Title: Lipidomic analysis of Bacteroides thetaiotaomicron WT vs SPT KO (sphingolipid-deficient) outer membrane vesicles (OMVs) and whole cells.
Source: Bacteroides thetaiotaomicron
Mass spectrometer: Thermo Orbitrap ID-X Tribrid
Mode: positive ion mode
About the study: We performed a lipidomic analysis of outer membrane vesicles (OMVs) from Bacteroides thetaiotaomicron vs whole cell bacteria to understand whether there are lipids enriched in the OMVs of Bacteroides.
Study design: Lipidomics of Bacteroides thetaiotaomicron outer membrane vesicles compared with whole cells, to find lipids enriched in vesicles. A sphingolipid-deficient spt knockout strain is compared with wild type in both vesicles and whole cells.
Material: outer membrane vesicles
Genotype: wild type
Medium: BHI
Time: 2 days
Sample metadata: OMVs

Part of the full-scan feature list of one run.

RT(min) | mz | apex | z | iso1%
3.66 | 251.000 | 7.0e5 | 1 | 6
3.66 | 531.258 | 5.3e5 | 1 | 31
3.66 | 331.002 | 4.6e5 | 1 | 9
3.68 | 415.212 | 3.1e6 | 1 | 28
3.68 | 500.379 | 6.7e5 | 1 | 25
3.68 | 473.265 | 5.0e5 | 1 | 29
3.69 | 376.342 | 1.0e6 | 1 | 23
3.69 | 301.199 | 7.3e5 | 1 | 14
3.69 | 390.358 | 5.7e5 | 1 | 25
3.69 | 427.267 | 5.4e5 | 1 | 24
3.69 | 455.262 | 7.5e5 | 1 | 23
3.70 | 896.413 | 8.4e5 | 1 | 44
3.72 | 308.220 | 4.3e5 | - | -
3.73 | 340.282 | 8.9e5 | 1 | 17
3.73 | 318.300 | 7.4e5 | 1 | 22
3.73 | 277.180 | 1.0e6 | 1 | 16
3.73 | 317.172 | 9.6e5 | 1 | 25
3.75 | 415.211 | 2.7e8 | 1 | 27
3.75 | 432.238 | 4.8e7 | 1 | 25
3.75 | 473.265 | 4.5e7 | 1 | 29
3.75 | 437.193 | 1.4e7 | 1 | 25
3.75 | 846.442 | 1.3e7 | 1 | 50
3.75 | 281.138 | 6.0e6 | 1 | 16
3.75 | 851.397 | 3.7e6 | 1 | 40
3.75 | 397.201 | 3.5e6 | 1 | 26
3.75 | 295.118 | 2.9e6 | 1 | 18
3.75 | 453.168 | 1.6e6 | 1 | 33
3.75 | 616.427 | 1.4e6 | 1 | 27
3.75 | 446.254 | 1.1e6 | 1 | 30
3.75 | 982.448 | 8.3e5 | 1 | 42
3.75 | 867.371 | 5.7e5 | - | -
3.75 | 274.274 | 2.1e7 | 1 | 17
3.75 | 401.185 | 2.2e6 | 1 | 14
3.75 | 449.149 | 7.7e5 | - | -
3.75 | 460.269 | 4.5e5 | 1 | 36
3.75 | 233.117 | 4.4e5 | - | -
3.77 | 483.257 | 8.4e5 | 1 | 24
3.77 | 367.188 | 4.3e5 | 1 | 22
3.77 | 419.240 | 4.3e5 | 1 | 26
3.79 | 558.421 | 5.6e5 | 1 | 29
3.79 | 230.248 | 5.0e5 | 1 | 15
3.80 | 307.248 | 5.4e5 | 1 | 15
3.80 | 478.265 | 4.3e5 | 1 | 19
3.81 | 288.290 | 8.5e7 | 1 | 19
3.81 | 508.384 | 8.2e5 | 1 | 21
3.81 | 420.332 | 8.1e5 | 1 | 19
3.81 | 239.162 | 6.2e5 | - | -
3.81 | 552.411 | 6.1e5 | 1 | 31
3.81 | 310.235 | 4.4e5 | 1 | 18
3.82 | 437.193 | 1.8e7 | 1 | 27
3.82 | 453.168 | 1.5e6 | 1 | 27
3.82 | 376.306 | 8.9e5 | 1 | 19
3.82 | 464.358 | 7.7e5 | 1 | 24
3.82 | 372.347 | 5.8e5 | 1 | 23
3.83 | 586.278 | 5.6e5 | 2 | 58
3.83 | 532.292 | 4.9e5 | 1 | 26
3.84 | 300.290 | 8.2e6 | 1 | 20
3.85 | 463.136 | 1.1e6 | 1 | 24
3.85 | 458.181 | 7.9e5 | 1 | 21
3.85 | 441.154 | 5.8e5 | 1 | 25
3.86 | 327.078 | 3.5e6 | 1 | 19
3.86 | 244.263 | 2.8e6 | 1 | 14
3.86 | 354.285 | 4.6e5 | 1 | 14
3.86 | 288.290 | 6.5e7 | 1 | 19
3.86 | 473.265 | 1.4e6 | 1 | 28
3.86 | 432.238 | 8.5e5 | 1 | 25
3.86 | 629.297 | 8.1e5 | 2 | 50
3.86 | 332.316 | 7.8e5 | 1 | 19
3.86 | 656.400 | 7.1e5 | 1 | 34
3.86 | 700.427 | 6.9e5 | 1 | 40
3.86 | 269.172 | 4.4e5 | 1 | 12
3.86 | 612.374 | 4.2e5 | 1 | 50
3.87 | 387.193 | 5.1e6 | 1 | 20
3.87 | 409.175 | 2.2e6 | 1 | 19
3.87 | 260.258 | 1.1e6 | 1 | 16
3.87 | 272.258 | 9.8e5 | 1 | 15
3.87 | 823.379 | 9.8e5 | 1 | 44
3.87 | 282.240 | 9.7e5 | 1 | 13
3.87 | 674.466 | 8.8e5 | 1 | 47
3.87 | 744.453 | 7.4e5 | 1 | 41
3.87 | 788.479 | 6.9e5 | 1 | 42
3.87 | 832.505 | 6.2e5 | 1 | 41
3.87 | 616.463 | 6.0e5 | 1 | 32
3.87 | 513.322 | 6.0e5 | 2 | 43
3.87 | 491.309 | 5.2e5 | 2 | 51
3.87 | 876.532 | 4.9e5 | 1 | 41
3.87 | 535.335 | 4.4e5 | 2 | 63
3.87 | 469.296 | 4.2e5 | 2 | 49
3.87 | 445.246 | 4.2e5 | 1 | 12
3.88 | 851.398 | 2.0e6 | 1 | 49
3.88 | 304.300 | 1.3e6 | 1 | 23
3.89 | 430.888 | 1.6e7 | 1 | 9
3.89 | 428.891 | 8.3e6 | 1 | 10
3.89 | 452.870 | 6.1e6 | 1 | 10
3.89 | 434.882 | 5.4e6 | 1 | 10
3.89 | 450.873 | 3.1e6 | 1 | 9
3.89 | 456.864 | 2.1e6 | 1 | 9
3.89 | 320.919 | 1.2e6 | 1 | 5
3.89 | 318.922 | 9.6e5 | 1 | 7
3.89 | 882.752 | 4.7e5 | 1 | 21
3.90 | 672.315 | 6.8e5 | 2 | 67
3.92 | 382.317 | 6.1e5 | 1 | 16
3.92 | 343.296 | 1.7e6 | 1 | 20
3.92 | 240.232 | 1.0e6 | 1 | 15
3.92 | 365.278 | 9.6e5 | 1 | 18
3.92 | 286.274 | 5.6e5 | 1 | 17
3.93 | 420.332 | 7.3e5 | 1 | 22
3.93 | 368.314 | 6.0e5 | 1 | 16
3.93 | 346.332 | 5.0e5 | - | -
3.94 | 304.285 | 3.6e6 | 1 | 18
3.94 | 369.183 | 5.3e5 | 1 | 15
3.94 | 715.334 | 5.2e5 | 2 | 75
3.94 | 493.281 | 3.6e6 | 1 | 31
3.94 | 515.263 | 1.3e6 | 1 | 29
3.94 | 235.169 | 8.4e5 | 1 | 15
3.94 | 249.183 | 6.9e5 | 1 | 15
3.96 | 299.162 | 5.8e5 | 1 | 20
3.98 | 398.226 | 1.0e6 | 1 | 18
3.98 | 758.352 | 5.0e5 | 2 | 82
3.98 | 674.505 | 4.7e5 | 1 | 35
3.98 | 302.305 | 6.8e7 | 1 | 20
3.98 | 346.332 | 6.4e5 | 1 | 22
3.99 | 337.075 | 4.7e5 | 1 | 16
4.01 | 449.149 | 1.5e6 | 1 | 18
4.01 | 284.222 | 7.1e5 | 1 | 17
4.01 | 525.180 | 4.4e5 | 1 | 25
4.02 | 301.141 | 2.4e6 | 1 | 18
4.02 | 296.256 | 1.7e6 | 1 | 16
4.02 | 274.274 | 1.5e6 | 1 | 19
4.02 | 279.159 | 1.4e6 | 1 | 18
4.02 | 256.264 | 5.7e5 | 1 | 15
4.03 | 258.279 | 2.5e6 | 1 | 16
4.05 | 316.321 | 2.4e7 | 1 | 21
4.05 | 344.316 | 1.2e6 | 1 | 21
4.08 | 318.300 | 7.2e5 | 1 | 18
4.08 | 328.321 | 1.5e7 | 1 | 22
4.09 | 350.267 | 5.0e5 | 1 | 18
4.10 | 258.279 | 5.8e5 | 1 | 17
4.12 | 316.321 | 2.4e7 | 1 | 21
4.12 | 240.269 | 4.3e5 | 1 | 14
4.13 | 288.290 | 1.8e7 | 1 | 19
4.13 | 310.272 | 1.7e7 | 1 | 19
4.13 | 270.279 | 6.1e6 | 1 | 18
4.13 | 597.554 | 7.7e5 | 1 | 37
4.13 | 252.269 | 4.8e5 | 1 | 14
4.14 | 284.295 | 7.9e5 | 1 | 16
4.14 | 332.331 | 1.1e6 | 1 | 22
4.14 | 355.225 | 4.2e5 | 1 | 17
4.15 | 285.206 | 7.2e5 | 1 | 19
4.15 | 286.274 | 8.0e5 | 1 | 19
4.17 | 686.533 | 7.1e5 | 1 | 38
4.18 | 399.251 | 7.7e7 | 1 | 20
4.18 | 457.304 | 3.5e6 | 1 | 21
4.18 | 299.162 | 3.3e6 | 1 | 11
4.18 | 421.233 | 1.4e6 | 1 | 19
4.18 | 272.295 | 1.0e6 | 1 | 18
4.18 | 300.290 | 4.8e5 | 1 | 20
4.19 | 310.238 | 1.1e6 | 1 | 20
4.19 | 308.256 | 1.4e6 | 1 | 19
4.21 | 354.298 | 8.3e5 | 1 | 19
4.25 | 332.316 | 1.3e6 | 1 | 21
4.25 | 357.147 | 5.5e5 | 1 | 14
4.26 | 354.337 | 3.1e6 | 1 | 26
4.26 | 342.337 | 1.7e6 | 1 | 22
4.27 | 371.327 | 6.3e5 | 1 | 23
4.27 | 311.219 | 7.5e5 | 1 | 15
4.29 | 272.295 | 1.6e6 | 1 | 16
4.29 | 254.284 | 9.6e5 | 1 | 18
4.31 | 425.215 | 4.5e7 | 1 | 21
4.31 | 361.222 | 4.7e6 | 1 | 17
4.31 | 273.097 | 3.0e6 | 1 | 12
4.31 | 441.189 | 1.7e6 | 1 | 23
4.31 | 217.034 | 1.3e6 | 1 | 9
4.31 | 213.076 | 9.3e5 | 1 | 15
4.31 | 631.393 | 7.9e5 | 2 | 58
4.31 | 674.520 | 7.4e5 | 1 | 44
4.31 | 269.138 | 6.9e5 | 1 | 19
4.31 | 653.406 | 4.4e5 | 2 | 82
4.31 | 330.336 | 2.7e8 | 1 | 23
4.31 | 403.233 | 2.4e7 | 1 | 21
4.31 | 329.160 | 8.6e6 | 1 | 15
4.31 | 827.440 | 7.1e6 | 1 | 47
4.31 | 284.331 | 3.6e6 | 1 | 15
4.31 | 374.363 | 1.7e6 | 1 | 26
4.31 | 461.286 | 1.3e6 | 1 | 19
4.31 | 259.154 | 1.3e6 | 1 | 18
4.31 | 587.366 | 1.2e6 | 2 | 78
4.31 | 609.379 | 1.1e6 | 2 | 58
4.31 | 754.544 | 5.9e5 | 1 | 47
4.31 | 488.358 | 4.7e5 | 1 | 27
4.32 | 543.340 | 1.3e6 | 2 | 59
4.32 | 565.353 | 1.3e6 | 2 | 66
4.33 | 521.327 | 9.9e5 | 2 | 53
4.33 | 704.531 | 9.2e5 | 1 | 34
4.33 | 499.314 | 7.6e5 | 2 | 60
4.33 | 1024.620 | 4.7e5 | 1 | 68
4.33 | 936.568 | 7.6e5 | 1 | 47
4.33 | 980.594 | 5.3e5 | 1 | 70
4.33 | 477.301 | 4.6e5 | 2 | 59
4.34 | 892.542 | 7.6e5 | 1 | 54
